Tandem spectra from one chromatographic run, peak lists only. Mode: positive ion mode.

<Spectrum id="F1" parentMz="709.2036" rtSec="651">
<moz>313.216 380.272 390.281 395.773 402.287 409.289 419.293 424.301 431.300 447.323 453.323 453.822 467.341 482.343 491.353 496.360 505.367 511.361 511.866 525.877 540.894 569.421 656.981 667.498 667.831 668.161 686.841 707.516</moz>
<int>26.8 39.2 24.9 24.7 31.5 32.8 37.5 30.8 28.7 46.3 54.2 25.6 25.5 28.1 25.9 38.7 40.7 39.3 37.8 25.6 27.6 26.4 27.9 68.9 100.0 41.3 46.0 40.4</int>
</Spectrum>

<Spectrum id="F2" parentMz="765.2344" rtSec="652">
<moz>233.187 313.226 391.258 417.298 431.303 431.823 433.316 453.322 453.820 467.338 475.848 482.850 496.363 525.886 569.420 584.000 621.462 667.491 667.820 668.163 701.514 716.196 716.535 716.864 717.198 717.531 717.873 765.235</moz>
<int>1.9 1.8 2.7 2.6 2.0 2.0 1.8 2.0 2.2 2.2 2.2 1.9 2.1 2.1 1.8 2.0 2.2 2.3 2.1 2.3 4.0 9.6 9.3 9.6 6.9 2.8 2.8 100.0</int>
</Spectrum>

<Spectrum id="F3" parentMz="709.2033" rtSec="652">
<moz>117.098 366.758 373.264 373.766 389.277 395.277 402.289 409.293 424.302 438.313 447.322 453.327 453.825 461.332 467.334 467.835 477.341 482.345 496.360 511.373 525.400 667.498 667.828 686.841 687.181 687.510 706.854 707.518</moz>
<int>61.4 51.6 45.6 32.4 47.1 54.0 32.2 33.3 92.4 48.7 46.9 44.0 42.4 36.7 37.6 33.6 31.1 39.6 41.5 30.9 39.8 100.0 93.3 64.0 41.1 36.0 37.8 53.5</int>
</Spectrum>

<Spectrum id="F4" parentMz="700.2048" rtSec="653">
<moz>186.136 313.221 344.238 375.258 389.274 409.294 431.308 431.806 447.325 460.331 467.339 467.843 491.353 505.365 518.878 554.410 563.409 621.457 665.488 679.506 696.502 696.741 696.838 697.000 697.201 697.254 698.503</moz>
<int>52.6 50.4 37.5 60.5 79.0 40.3 57.1 43.3 57.1 55.0 65.1 42.5 45.4 100.0 36.3 52.8 37.1 55.2 39.7 51.0 50.2 80.4 36.3 72.2 50.4 45.4 45.0</int>
</Spectrum>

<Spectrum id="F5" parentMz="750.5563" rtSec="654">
<moz>117.097 175.148 208.151 359.259 361.241 388.268 395.280 403.290 405.272 424.300 447.328 467.342 475.330 482.844 679.507 682.509 701.517 701.748 701.862 702.191 702.518 702.850 708.018 719.538 731.210 731.559 743.342 750.557</moz>
<int>3.4 3.0 3.3 3.2 3.0 2.7 3.6 3.6 2.6 3.8 3.2 2.9 2.7 2.9 2.7 2.6 14.2 3.3 14.1 23.8 9.0 5.8 3.5 2.9 3.8 4.4 2.7 100.0</int>
</Spectrum>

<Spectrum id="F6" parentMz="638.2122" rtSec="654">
<moz>132.050 133.095 163.002 195.160 205.771 325.231 339.228 360.224 366.254 393.254 396.763 403.779 410.292 417.292 425.794 431.304 468.329 470.009 489.352 518.867 519.355 525.372 526.386 553.394 577.420 634.698 635.456 638.211</moz>
<int>7.8 9.0 7.9 7.8 8.2 9.4 8.5 8.2 7.7 8.5 8.3 8.7 10.0 15.4 8.1 9.6 7.9 7.7 8.3 8.3 7.9 8.1 9.1 7.9 8.5 8.2 8.7 100.0</int>
</Spectrum>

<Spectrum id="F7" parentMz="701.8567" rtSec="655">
<moz>299.204 313.218 373.259 375.256 389.277 402.287 402.787 431.305 438.317 438.815 447.323 460.331 467.336 489.352 491.354 496.361 505.366 563.410 607.444 621.458 665.488 679.500 685.751 701.857</moz>
<int>0.7 0.9 0.9 0.7 1.3 1.1 0.8 0.9 1.1 0.7 1.2 1.2 1.0 1.7 0.8 0.7 0.7 0.8 0.9 0.7 0.7 0.9 0.9 100.0</int>
</Spectrum>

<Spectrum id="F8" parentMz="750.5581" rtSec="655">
<moz>117.099 175.147 215.172 408.283 409.793 417.284 424.296 431.307 438.314 446.319 447.318 468.331 475.333 496.364 525.388 535.370 579.410 622.456 665.494 677.967 701.520 701.856 702.191 702.526 702.863 737.546 747.210 750.556</moz>
<int>1.9 1.4 2.6 1.4 1.4 2.1 1.4 1.5 2.1 1.5 1.8 1.4 1.6 2.1 1.4 1.7 2.0 1.6 1.5 1.6 7.5 15.3 8.1 3.5 2.0 1.9 1.9 100.0</int>
</Spectrum>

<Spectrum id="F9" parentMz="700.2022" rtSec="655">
<moz>380.268 380.774 389.274 402.279 409.292 409.795 431.309 431.806 433.307 438.315 447.320 460.329 467.340 489.356 491.348 496.359 496.862 505.369 518.377 525.379 549.397 607.442 621.465 665.487 679.500 696.503 697.001 697.249</moz>
<int>54.4 47.3 94.0 64.6 68.0 73.3 100.0 47.3 70.8 57.1 59.9 51.2 91.5 99.2 52.0 56.7 54.4 68.9 57.3 58.3 60.8 49.6 49.6 48.5 65.6 55.8 64.5 69.1</int>
</Spectrum>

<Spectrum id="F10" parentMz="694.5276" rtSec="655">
<moz>331.228 335.726 342.253 344.243 373.262 380.272 380.764 389.276 402.287 409.300 409.794 431.305 433.305 438.318 438.819 460.332 460.831 467.336 467.837 489.357 489.854 491.350 496.356 518.369 525.383 547.395 554.400 692.159</moz>
<int>46.1 50.0 51.1 57.0 83.2 56.7 62.9 67.1 94.9 81.4 61.2 88.5 99.2 98.0 56.4 59.0 69.1 48.0 71.9 100.0 63.2 80.9 58.2 54.8 84.3 50.8 51.4 51.4</int>
</Spectrum>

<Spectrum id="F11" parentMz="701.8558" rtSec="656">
<moz>115.082 117.098 219.171 344.239 371.258 373.260 375.258 402.286 409.293 409.791 431.310 431.808 433.305 438.314 447.319 460.326 467.331 489.358 496.360 505.363 518.374 525.379 554.404 563.411 607.435 621.463 679.499 701.855</moz>
<int>0.8 0.8 0.6 0.6 0.7 0.9 0.7 1.1 1.1 0.7 0.9 0.7 0.8 1.3 1.2 0.9 0.9 0.9 1.2 0.9 1.0 1.1 0.8 0.8 0.7 1.0 1.1 100.0</int>
</Spectrum>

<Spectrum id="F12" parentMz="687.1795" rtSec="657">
<moz>175.145 186.137 331.230 380.269 380.773 389.274 409.293 409.791 438.316 447.318 448.318 467.335 467.837 496.359 505.367 506.368 525.388 525.883 563.415 583.929 621.456 622.470 679.504 685.494 687.180</moz>
<int>1.2 0.9 1.1 1.9 1.1 2.2 1.6 1.1 2.3 2.3 0.9 2.5 1.6 1.4 1.5 1.4 0.9 0.9 1.0 1.1 1.5 0.9 1.6 3.1 100.0</int>
</Spectrum>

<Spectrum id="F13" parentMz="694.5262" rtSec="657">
<moz>99.089 117.098 373.258 373.763 380.267 380.772 389.281 402.285 409.291 430.296 431.306 433.302 438.318 438.823 447.328 460.329 460.835 489.350 489.858 496.358 496.868 518.377 549.392 554.406 576.419 607.444 621.453 692.504</moz>
<int>59.1 90.6 58.0 52.3 56.0 50.0 46.0 66.6 94.9 48.6 92.9 95.7 63.4 59.1 61.1 100.0 45.7 94.6 82.3 65.4 54.3 56.0 54.3 73.4 50.6 63.1 84.6 74.6</int>
</Spectrum>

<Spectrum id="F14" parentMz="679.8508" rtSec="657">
<moz>117.099 157.118 175.144 186.136 244.183 313.218 331.230 342.242 351.246 380.269 380.774 389.275 409.295 438.314 438.817 445.311 447.319 467.339 467.839 496.356 503.346 505.363 525.386 553.403 554.402 583.934 621.456 677.755</moz>
<int>42.3 33.1 37.0 93.3 24.0 33.6 45.5 28.7 34.4 76.5 68.7 72.4 79.3 98.5 37.4 30.8 100.0 69.7 49.8 72.8 30.0 72.1 52.1 24.8 37.5 24.8 34.1 36.9</int>
</Spectrum>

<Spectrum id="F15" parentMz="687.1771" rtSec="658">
<moz>117.096 175.142 313.215 331.231 342.240 351.246 380.266 389.273 409.289 409.796 438.312 438.818 447.320 467.337 496.357 496.861 505.366 563.409 583.428 621.458 622.459 679.501 680.500 685.492 687.177</moz>
<int>0.7 0.7 0.9 0.8 0.9 1.0 1.1 1.8 1.6 0.9 2.5 0.9 2.4 1.1 1.4 0.8 1.7 1.0 0.8 1.1 1.0 1.6 0.7 2.1 100.0</int>
</Spectrum>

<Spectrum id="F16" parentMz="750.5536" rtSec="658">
<moz>117.099 133.094 313.214 351.242 380.273 388.266 389.276 395.269 409.293 409.793 417.289 417.787 446.313 447.317 496.375 504.353 533.380 591.928 621.450 679.492 687.182 687.508 701.518 701.850 702.188 702.523 702.854 750.555</moz>
<int>1.1 1.4 1.1 1.2 1.3 1.2 1.3 2.0 1.1 1.5 1.1 2.0 1.1 1.9 1.4 1.4 1.4 1.2 1.3 1.3 1.4 1.2 1.9 3.8 3.0 1.4 1.2 100.0</int>
</Spectrum>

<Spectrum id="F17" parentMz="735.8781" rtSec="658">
<moz>117.098 158.977 366.257 405.264 409.296 409.790 419.288 429.312 438.316 453.823 482.334 511.363 516.883 612.940 621.455 679.501 686.841 687.172 687.509 687.847 688.184 716.194 716.870 718.786 727.221 733.523 733.755 735.877</moz>
<int>2.5 2.0 2.5 2.0 3.1 2.0 2.0 2.8 2.4 2.8 5.2 2.7 2.0 2.5 2.0 2.2 8.4 12.8 13.7 6.8 5.6 2.8 2.8 2.2 2.7 2.1 2.1 100.0</int>
</Spectrum>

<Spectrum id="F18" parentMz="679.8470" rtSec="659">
<moz>117.098 175.143 186.135 313.216 331.228 342.242 351.243 380.268 380.770 389.273 409.291 409.792 438.314 438.815 447.320 467.337 467.838 487.350 496.357 496.860 503.351 505.362 525.380 525.884 554.403 554.911 563.410 621.452</moz>
<int>33.0 29.1 29.1 27.0 23.3 37.2 30.1 68.5 27.0 73.2 82.3 33.2 71.6 24.2 71.9 100.0 46.5 23.8 38.1 38.4 23.6 44.7 22.6 28.6 38.3 31.5 32.8 25.5</int>
</Spectrum>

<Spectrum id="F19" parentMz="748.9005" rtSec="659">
<moz>186.129 351.242 359.240 361.236 388.270 409.294 417.290 446.314 447.321 463.314 467.337 475.331 475.833 496.360 505.363 521.364 533.377 533.885 554.401 562.406 701.519 701.620 701.847 702.184 702.521 737.539 745.534 745.863</moz>
<int>16.6 13.9 19.8 14.6 13.7 14.1 15.4 21.7 14.0 15.2 18.9 21.7 21.5 16.4 16.7 13.7 15.0 14.2 16.9 17.7 70.7 13.6 100.0 55.6 28.4 16.9 16.5 18.0</int>
</Spectrum>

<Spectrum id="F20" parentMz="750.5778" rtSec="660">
<moz>175.147 281.209 331.238 347.231 359.258 380.280 405.284 409.308 417.303 424.312 446.329 446.835 447.333 475.350 496.374 504.376 533.396 562.416 563.432 579.426 621.475 622.474 651.488 686.868 701.535 701.875 702.209 750.579</moz>
<int>1.2 1.0 1.2 1.1 1.5 1.3 1.3 1.7 2.5 2.1 1.7 1.2 1.5 1.7 1.5 1.7 1.2 1.2 1.1 1.4 1.8 1.3 1.1 1.6 2.3 3.5 3.5 100.0</int>
</Spectrum>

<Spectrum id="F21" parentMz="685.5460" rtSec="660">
<moz>117.101 186.143 331.240 351.258 380.281 389.289 409.308 409.806 438.328 438.830 447.335 467.350 467.856 496.373 496.874 505.382 525.400 525.901 554.421 563.428 621.476 679.524 680.523</moz>
<int>34.9 40.9 49.0 60.2 69.2 100.0 94.6 64.8 87.4 40.4 69.2 70.3 84.1 59.6 44.7 75.9 52.0 35.1 68.3 64.6 76.1 99.1 46.1</int>
</Spectrum>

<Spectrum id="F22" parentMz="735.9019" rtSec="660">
<moz>117.105 186.139 313.230 351.749 380.268 395.286 409.301 419.300 424.310 447.331 453.336 467.355 482.358 496.373 540.400 563.425 621.476 679.528 680.508 686.864 687.198 687.532 687.866 688.200 716.550 723.549 732.564 735.901</moz>
<int>1.2 1.2 1.3 1.3 1.5 1.9 1.5 1.3 1.6 1.2 1.2 1.4 2.3 1.9 2.4 1.3 1.4 1.4 1.3 4.9 9.3 7.8 3.4 2.2 1.2 1.3 1.2 100.0</int>
</Spectrum>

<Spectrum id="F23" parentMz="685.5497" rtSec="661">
<moz>186.142 313.229 331.242 351.260 371.279 380.284 380.784 389.290 390.292 409.305 429.324 438.332 438.834 447.336 467.355 467.855 496.377 496.881 505.382 525.402 525.902 563.431 621.475 679.527</moz>
<int>29.8 28.3 21.9 39.6 26.4 58.6 22.2 53.5 23.7 51.5 24.5 100.0 43.2 65.6 55.1 30.8 63.4 20.7 43.2 27.7 23.1 48.9 57.0 86.3</int>
</Spectrum>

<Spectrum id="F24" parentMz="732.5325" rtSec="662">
<moz>117.102 244.193 373.274 389.288 409.302 419.303 424.312 424.817 438.331 438.834 447.338 453.332 453.838 467.351 473.349 477.350 482.860 511.384 525.400 598.460 621.486 651.495 686.869 687.201 687.535 687.872 688.201 730.900</moz>
<int>14.1 8.2 8.5 17.2 13.8 12.9 10.7 9.1 12.6 10.4 14.7 8.3 8.5 9.4 8.3 12.6 8.7 8.5 11.7 9.7 13.7 12.0 92.0 100.0 79.3 33.1 13.0 9.2</int>
</Spectrum>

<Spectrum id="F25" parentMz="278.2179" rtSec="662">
<moz>54.082 91.064 105.078 106.087 115.066 117.080 131.064 141.082 149.069 153.087 155.099 163.134 178.100 191.104 192.114 193.118 203.106 204.116 205.120 207.143 215.107 216.120 217.125 218.131 233.157 234.105 234.158 278.219</moz>
<int>12.9 13.6 64.0 14.3 17.5 45.1 13.5 15.2 12.1 17.7 34.4 10.5 38.5 100.0 17.0 15.6 17.0 42.5 27.8 12.6 10.0 12.2 37.4 25.9 51.4 9.3 20.1 32.7</int>
</Spectrum>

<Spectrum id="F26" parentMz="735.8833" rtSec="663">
<moz>313.217 380.273 389.278 409.294 419.288 424.299 433.306 438.315 438.821 453.323 453.826 467.339 477.336 482.844 496.357 505.371 535.376 540.396 563.413 621.459 686.847 687.180 687.513 687.851 688.186 709.517 733.276 735.884</moz>
<int>1.0 1.2 1.1 1.3 1.0 1.8 1.2 1.2 1.1 1.1 1.7 1.6 1.1 1.1 1.1 1.4 1.1 1.5 1.1 1.1 5.0 5.4 5.4 3.7 1.5 1.3 1.6 100.0</int>
</Spectrum>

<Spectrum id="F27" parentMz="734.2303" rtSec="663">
<moz>313.223 337.232 375.259 380.272 395.276 409.290 409.790 419.287 424.301 438.821 447.320 453.320 453.823 467.340 482.349 482.855 511.380 540.392 563.413 679.501 686.845 687.182 687.516 687.850 688.185 688.529 709.513 730.869</moz>
<int>14.0 9.6 10.7 15.6 12.7 15.2 10.8 13.3 13.2 9.1 11.6 14.3 9.4 13.2 14.0 12.3 10.8 10.7 9.6 11.2 100.0 93.9 60.1 35.7 10.2 9.6 10.7 11.9</int>
</Spectrum>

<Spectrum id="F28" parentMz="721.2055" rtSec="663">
<moz>97.071 108.094 117.100 157.116 317.226 371.268 375.258 400.292 402.288 430.297 431.301 438.311 460.330 467.350 489.363 551.406 554.426 612.454 655.445 679.505 700.946 701.519 701.864 702.183 716.203 718.762 719.518 721.206</moz>
<int>2.9 2.6 4.6 3.9 2.3 3.9 5.0 2.2 2.5 2.8 2.8 2.8 2.3 2.6 3.8 3.1 2.3 2.9 2.8 2.5 2.3 7.8 5.1 2.2 2.4 3.4 4.5 100.0</int>
</Spectrum>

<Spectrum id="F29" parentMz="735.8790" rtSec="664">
<moz>303.198 375.258 380.267 395.281 402.282 409.291 424.303 431.306 447.322 453.322 453.818 473.340 482.339 505.368 511.363 511.862 540.387 563.410 621.461 679.509 686.845 687.177 687.513 687.852 688.170 733.276 733.528 735.880</moz>
<int>1.0 1.0 1.1 1.3 1.1 1.4 1.6 1.0 1.0 1.9 1.3 1.1 1.4 1.1 1.1 1.1 1.7 1.1 1.2 1.5 2.4 3.6 4.5 1.8 1.2 1.1 1.2 100.0</int>
</Spectrum>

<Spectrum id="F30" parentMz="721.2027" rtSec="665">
<moz>157.130 186.138 317.208 351.249 379.262 402.780 431.300 432.313 438.316 447.318 460.324 460.834 487.346 489.348 496.355 505.362 517.852 518.367 547.912 549.401 554.917 563.414 665.493 679.501 687.185 701.520 702.185 721.202</moz>
<int>1.7 1.8 1.7 2.3 1.7 1.7 1.7 1.6 1.8 1.7 1.7 1.8 1.6 1.8 2.6 2.0 1.5 1.7 1.9 1.6 1.6 2.3 1.8 3.1 1.7 3.3 1.9 100.0</int>
</Spectrum>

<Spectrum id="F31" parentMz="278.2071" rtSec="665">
<moz>85.088 91.058 105.076 117.076 128.066 130.081 130.099 136.136 146.122 149.037 155.092 156.123 178.089 179.097 191.099 192.101 203.098 204.105 205.113 206.117 213.996 217.117 218.119 219.129 232.153 233.147 234.153 278.211</moz>
<int>14.4 30.7 19.4 59.9 18.9 19.3 12.0 11.3 11.8 11.3 18.2 13.2 28.3 28.1 100.0 14.4 43.9 49.0 58.3 40.6 13.2 15.5 43.4 14.8 12.5 37.7 25.9 36.5</int>
</Spectrum>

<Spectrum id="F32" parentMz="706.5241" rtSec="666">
<moz>87.053 175.143 186.134 343.241 380.268 380.763 387.263 409.285 409.797 438.315 438.812 467.337 496.360 505.371 554.917 612.438 622.462 661.241 686.845 687.180 687.441 687.511 687.842 688.169 702.143 702.855 703.203 706.525</moz>
<int>3.7 4.5 3.6 4.5 5.0 4.8 6.7 5.1 5.4 5.3 5.4 4.2 9.5 9.1 4.1 4.1 4.5 3.8 45.9 52.6 3.8 28.1 9.4 3.8 3.8 3.9 5.6 100.0</int>
</Spectrum>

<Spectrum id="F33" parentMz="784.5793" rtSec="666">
<moz>99.087 409.297 410.281 497.348 504.353 510.859 526.433 569.416 619.422 651.457 686.853 687.177 687.518 692.011 722.218 735.544 735.876 736.213 736.549 736.881 737.224 737.552 739.531 750.234 758.561 759.054 765.971 784.579</moz>
<int>3.4 3.4 2.7 2.9 3.0 2.8 2.6 2.6 3.2 2.3 3.3 4.9 3.2 2.7 2.4 18.5 16.5 15.2 8.3 2.8 5.7 3.8 2.6 2.9 2.3 2.3 2.6 100.0</int>
</Spectrum>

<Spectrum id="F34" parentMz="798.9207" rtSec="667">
<moz>172.120 313.223 356.999 381.262 438.322 461.330 496.380 497.358 516.861 569.924 653.006 668.453 671.994 686.832 687.179 687.516 687.834 697.226 719.859 720.875 721.199 721.530 750.206 750.553 750.892 751.216 751.907 798.924</moz>
<int>5.7 3.6 4.3 6.3 4.4 4.7 4.3 4.7 5.9 4.1 4.3 3.9 4.0 8.7 16.9 4.0 4.1 3.5 4.2 4.2 4.4 4.1 14.0 9.1 4.2 9.2 5.9 100.0</int>
</Spectrum>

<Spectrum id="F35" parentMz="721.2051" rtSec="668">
<moz>186.133 371.770 373.259 375.261 380.270 400.290 402.287 431.307 431.811 433.304 438.815 447.321 460.327 467.339 489.353 489.853 496.361 505.367 518.373 525.381 545.405 547.904 563.408 605.444 679.504 680.508 718.768 721.205</moz>
<int>1.5 1.2 1.4 1.1 0.9 1.0 1.9 1.2 1.2 1.0 1.6 1.1 1.6 1.6 2.2 1.2 1.1 0.9 1.4 1.0 1.1 1.1 1.5 0.9 1.1 1.2 1.0 100.0</int>
</Spectrum>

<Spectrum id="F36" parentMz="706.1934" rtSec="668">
<moz>108.092 115.083 117.099 351.248 380.273 389.273 409.803 410.292 438.318 438.819 447.324 448.325 467.341 467.834 497.366 561.398 563.414 577.417 583.428 621.458 622.461 686.845 687.179 687.511 687.835 702.189 702.531 706.193</moz>
<int>2.3 2.3 2.0 2.0 2.8 2.6 2.5 2.0 2.9 3.1 4.4 2.2 2.9 1.9 2.2 2.1 2.0 2.0 2.3 2.6 2.1 10.0 6.3 6.0 1.9 2.0 2.3 100.0</int>
</Spectrum>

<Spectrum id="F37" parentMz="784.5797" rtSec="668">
<moz>89.067 117.097 313.218 330.237 352.243 373.247 417.294 468.323 547.397 555.396 612.930 613.440 642.448 687.199 720.879 721.201 735.545 735.877 736.214 736.552 736.868 737.208 757.043 777.598 781.096 781.893 782.193 784.583</moz>
<int>2.8 3.0 2.8 2.2 3.4 2.6 2.2 2.6 3.0 2.2 2.9 3.0 3.1 2.9 2.8 7.0 8.7 13.7 9.4 7.5 4.6 2.5 3.1 2.3 2.2 2.5 3.0 100.0</int>
</Spectrum>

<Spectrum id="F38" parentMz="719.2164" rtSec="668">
<moz>117.100 179.129 186.136 375.258 380.763 389.275 402.285 431.305 431.809 433.301 438.315 460.329 467.337 489.351 496.364 505.366 518.377 518.888 525.386 547.394 549.396 554.403 583.431 607.440 621.453 665.486</moz>
<int>57.5 56.8 100.0 61.7 56.8 57.1 93.9 80.6 85.4 54.7 65.0 78.1 67.5 55.9 75.1 76.9 67.2 62.6 58.3 51.7 87.3 65.7 52.3 77.8 71.7 55.0</int>
</Spectrum>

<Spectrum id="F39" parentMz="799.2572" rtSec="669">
<moz>151.095 157.118 175.143 208.153 216.147 313.216 438.309 449.291 461.316 490.840 496.364 526.890 548.897 563.432 584.432 651.337 679.504 686.861 687.171 706.507 706.860 720.863 721.214 735.547 735.874 750.891 786.594 799.258</moz>
<int>4.9 3.2 4.1 3.0 2.9 3.0 6.3 3.0 4.2 2.9 3.7 3.3 3.4 2.9 4.3 3.1 3.3 3.6 6.6 3.9 3.1 3.3 3.9 3.6 4.3 3.2 3.5 100.0</int>
</Spectrum>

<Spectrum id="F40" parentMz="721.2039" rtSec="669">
<moz>150.105 344.237 373.259 373.764 375.259 380.268 402.284 409.298 409.789 431.307 433.305 447.319 460.326 460.827 467.337 489.353 496.357 517.364 518.375 518.871 525.381 525.885 547.399 549.394 576.418 583.926 665.485 721.205</moz>
<int>0.9 1.2 1.3 1.0 1.7 1.2 1.6 1.2 1.1 1.1 1.1 2.2 2.1 1.1 2.2 1.9 1.0 1.0 1.2 1.1 1.1 1.1 1.1 1.0 0.9 0.9 1.4 100.0</int>
</Spectrum>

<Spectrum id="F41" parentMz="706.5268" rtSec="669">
<moz>117.098 175.145 186.129 313.223 322.221 351.252 389.273 409.294 409.789 437.301 438.310 438.820 447.319 467.332 496.361 505.365 525.380 554.401 554.907 563.412 621.454 679.500 680.508 686.846 687.179 687.516 704.742 706.527</moz>
<int>1.5 2.4 1.3 1.8 1.3 1.7 3.9 3.3 1.4 1.5 2.5 2.2 2.8 2.7 2.0 2.1 2.2 1.5 1.4 2.0 1.7 3.0 1.4 6.9 4.4 1.9 1.5 100.0</int>
</Spectrum>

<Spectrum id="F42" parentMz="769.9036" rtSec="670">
<moz>157.106 186.139 294.958 347.215 405.274 438.820 447.311 474.042 475.480 511.345 562.388 620.439 621.469 686.888 706.186 706.524 711.504 720.595 720.875 721.205 721.538 721.868 722.196 722.872 743.087 750.558 765.240 769.903</moz>
<int>2.5 2.7 3.5 2.7 2.7 3.2 2.7 2.4 2.5 2.4 2.6 3.5 2.5 2.6 8.7 2.9 2.5 2.6 20.6 24.3 19.5 8.8 4.9 4.5 2.5 4.0 2.4 100.0</int>
</Spectrum>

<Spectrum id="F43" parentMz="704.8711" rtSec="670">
<moz>117.098 175.143 186.136 215.161 342.239 351.247 371.265 380.273 380.768 389.277 390.278 409.291 409.796 438.313 438.815 447.319 467.334 496.362 505.364 525.375 563.410 621.453 679.497 685.731 701.860 702.184 702.518 703.269</moz>
<int>38.6 42.7 66.8 42.7 40.7 89.0 43.1 53.0 51.5 68.8 35.1 71.1 47.0 100.0 54.7 70.7 69.6 34.1 53.0 60.5 56.1 53.5 52.6 43.3 68.1 63.1 64.6 36.6</int>
</Spectrum>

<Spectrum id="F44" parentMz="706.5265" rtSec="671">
<moz>87.048 115.081 117.101 157.114 157.133 175.143 331.232 351.754 371.265 380.269 389.275 409.292 409.795 438.312 447.320 467.334 468.337 496.357 496.867 505.365 525.388 554.410 554.910 621.456 679.505 686.847 687.174 706.527</moz>
<int>1.0 0.9 1.1 0.9 0.9 1.8 1.0 1.3 1.4 1.7 1.4 2.8 1.2 3.3 2.4 3.1 1.0 2.1 1.6 2.1 1.4 2.4 1.0 1.2 1.5 1.7 1.6 100.0</int>
</Spectrum>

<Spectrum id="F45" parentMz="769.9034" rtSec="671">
<moz>215.154 294.953 366.768 380.279 409.292 438.832 446.814 467.331 467.831 475.331 489.862 504.859 505.363 525.379 525.881 533.381 612.444 612.956 706.181 706.533 709.508 720.869 721.201 721.535 721.874 722.211 733.533 769.904</moz>
<int>2.4 2.1 1.9 1.8 2.2 2.5 2.1 2.3 2.0 2.5 2.3 2.2 2.8 2.1 2.1 1.9 2.3 2.5 2.5 1.9 2.4 5.1 14.4 7.3 3.8 2.0 2.8 100.0</int>
</Spectrum>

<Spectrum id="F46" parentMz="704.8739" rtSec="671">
<moz>108.091 117.096 175.145 186.136 351.249 380.268 380.772 389.273 409.289 409.792 438.316 438.812 447.316 467.337 467.840 496.363 496.865 505.370 525.382 525.890 554.400 554.904 563.412 621.455 679.504 680.508 701.528 702.516</moz>
<int>41.6 39.7 37.7 48.6 58.5 64.0 48.6 90.8 84.0 42.0 96.2 48.0 100.0 95.7 42.0 49.9 42.2 68.4 62.9 46.7 38.2 39.4 48.4 54.4 47.5 37.5 36.4 39.9</int>
</Spectrum>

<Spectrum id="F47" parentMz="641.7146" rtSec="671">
<moz>133.105 143.095 151.009 197.130 249.188 315.107 328.249 349.240 373.253 380.242 391.280 395.784 401.946 447.800 489.360 504.369 511.367 512.362 533.867 547.396 579.261 592.426 599.093 599.424 604.453 605.196 638.196 641.718</moz>
<int>12.9 10.5 10.9 11.0 10.2 11.5 10.7 10.4 12.9 11.2 11.4 20.3 10.7 10.5 11.0 13.2 12.9 11.0 11.4 12.0 11.4 13.8 11.5 11.4 10.5 10.9 14.8 100.0</int>
</Spectrum>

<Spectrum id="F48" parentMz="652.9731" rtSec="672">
<moz>166.143 191.117 221.014 305.178 340.653 351.265 382.241 395.788 403.260 439.305 462.149 462.324 465.287 471.301 489.856 496.354 512.370 525.377 549.389 551.384 554.409 554.784 625.418 628.455 645.585 652.971</moz>
<int>15.1 13.7 16.0 14.1 14.3 13.5 14.9 15.9 13.5 12.9 13.1 12.9 15.9 15.3 23.9 24.7 13.9 13.9 15.5 16.8 17.4 14.9 13.1 14.3 13.9 100.0</int>
</Spectrum>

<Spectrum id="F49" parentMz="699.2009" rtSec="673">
<moz>117.100 157.118 175.146 186.139 215.159 233.190 331.231 351.749 380.269 380.774 389.275 409.292 409.793 437.307 438.314 438.816 447.324 448.325 467.334 467.836 496.362 496.860 505.371 525.389 525.897 583.928 621.447 679.500</moz>
<int>24.9 47.9 45.3 33.6 26.4 42.3 28.3 29.1 35.2 37.1 47.4 84.2 45.5 27.5 100.0 52.7 57.6 28.1 80.2 37.6 74.9 28.6 37.3 58.1 33.9 25.7 39.1 27.7</int>
</Spectrum>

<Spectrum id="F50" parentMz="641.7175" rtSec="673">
<moz>148.993 158.983 163.008 197.140 262.141 274.173 327.249 363.912 370.981 373.259 380.259 389.264 396.212 429.301 431.809 433.305 446.809 511.382 538.296 555.385 604.909 612.467 618.272 638.435 639.436 641.720</moz>
<int>9.8 9.0 16.4 9.5 9.1 9.1 12.9 9.1 9.0 10.2 9.8 10.6 9.0 9.2 14.2 9.9 9.1 9.5 10.4 9.2 9.6 10.3 9.9 9.9 14.0 100.0</int>
</Spectrum>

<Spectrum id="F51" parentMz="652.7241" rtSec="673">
<moz>139.074 157.116 233.192 364.755 389.243 403.282 416.955 421.951 467.340 476.813 485.390 496.871 522.705 534.893 547.895 555.403 566.747 575.408 576.949 577.427 583.423 590.571 596.423 639.318 649.269 652.725</moz>
<int>12.2 12.9 19.1 13.7 12.2 16.3 18.0 14.4 12.8 13.3 13.5 14.3 12.6 15.8 12.6 17.1 13.3 14.6 12.6 14.4 12.2 13.1 12.0 12.4 12.8 100.0</int>
</Spectrum>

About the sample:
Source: Mus musculus
MS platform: maXis
Time: day after treatment: d17
Method: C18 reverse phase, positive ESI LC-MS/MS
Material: feces
Treatment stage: Post-treatment
Treatment: drinking water only (control)
Accession: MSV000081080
